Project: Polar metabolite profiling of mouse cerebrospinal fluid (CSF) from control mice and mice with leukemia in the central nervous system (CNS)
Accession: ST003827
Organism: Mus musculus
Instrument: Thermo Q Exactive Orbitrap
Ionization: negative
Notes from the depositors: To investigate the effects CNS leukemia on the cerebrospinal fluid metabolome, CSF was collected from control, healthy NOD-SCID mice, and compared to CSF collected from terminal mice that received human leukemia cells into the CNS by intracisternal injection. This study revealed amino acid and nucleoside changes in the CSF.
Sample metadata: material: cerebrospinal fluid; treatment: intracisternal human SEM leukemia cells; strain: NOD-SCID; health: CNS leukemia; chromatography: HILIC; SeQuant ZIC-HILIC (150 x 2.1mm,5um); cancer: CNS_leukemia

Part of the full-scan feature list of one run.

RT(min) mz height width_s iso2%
17.33 202.953 6.7e6 44 -
17.36 80.012 1.3e7 35 -
17.46 188.939 6.4e7 46 -
17.46 122.968 6.1e7 46 -
17.46 100.986 5.5e7 48 -
17.46 184.968 1.4e7 49 -
17.59 408.856 5.9e6 16 -
17.67 416.843 1.4e7 18 -
17.67 350.871 1.4e7 21 -
17.67 80.012 1.0e7 18 -
17.67 456.835 7.5e6 19 -
17.67 522.806 5.7e6 19 -
17.72 310.878 1.5e7 21 -
17.73 244.906 1.7e7 24 1
17.73 394.966 1.5e7 18 9
17.73 153.997 8.4e6 29 -
17.78 204.913 1.3e7 26 8
17.78 178.934 8.6e6 26 -
17.89 94.981 1.0e7 46 -
17.89 135.030 7.1e6 8 -
17.97 100.986 1.5e7 13 -
18.08 105.019 7.9e6 26 -
18.27 135.030 8.2e6 15 -
18.30 105.019 9.0e6 10 -
18.38 94.981 9.6e6 8 -
18.49 135.030 9.1e6 13 -
18.62 162.960 1.6e7 7 -
18.62 394.966 1.6e7 3 8
18.62 228.932 1.3e7 3 -
18.62 100.986 1.1e7 7 -
18.62 135.030 9.0e6 8 -
18.62 122.968 7.2e6 7 -
18.62 334.897 6.6e6 3 2
18.62 400.869 6.2e6 3 2
18.62 188.940 5.8e6 7 -
18.73 105.019 1.0e7 15 -
18.92 94.981 1.0e7 21 -
19.06 105.019 1.1e7 21 -
19.22 135.030 9.4e6 36 -
19.22 94.981 9.3e6 13 -
19.36 94.981 9.0e6 8 -
19.42 105.019 1.2e7 26 -
19.42 135.030 9.6e6 11 -
19.69 94.981 9.6e6 15 -
19.77 105.019 1.2e7 7 -
19.91 394.966 6.5e6 4 8
20.10 94.981 9.4e6 11 -
20.13 135.030 1.1e7 48 -
20.24 105.019 1.3e7 16 -
20.24 94.981 9.4e6 16 -
20.26 394.966 3.9e7 3 8
20.26 162.960 1.1e7 7 -
20.26 100.986 8.9e6 7 -
20.26 228.932 8.7e6 3 -
20.26 122.968 6.1e6 7 -
20.32 105.019 1.3e7 11 -
20.37 394.966 1.3e7 4 8
20.43 94.981 8.8e6 5 -
20.51 94.981 9.3e6 7 -
20.56 94.981 9.3e6 8 -
20.73 105.019 1.3e7 8 -
20.73 135.030 1.1e7 10 -
20.73 94.981 9.3e6 10 -
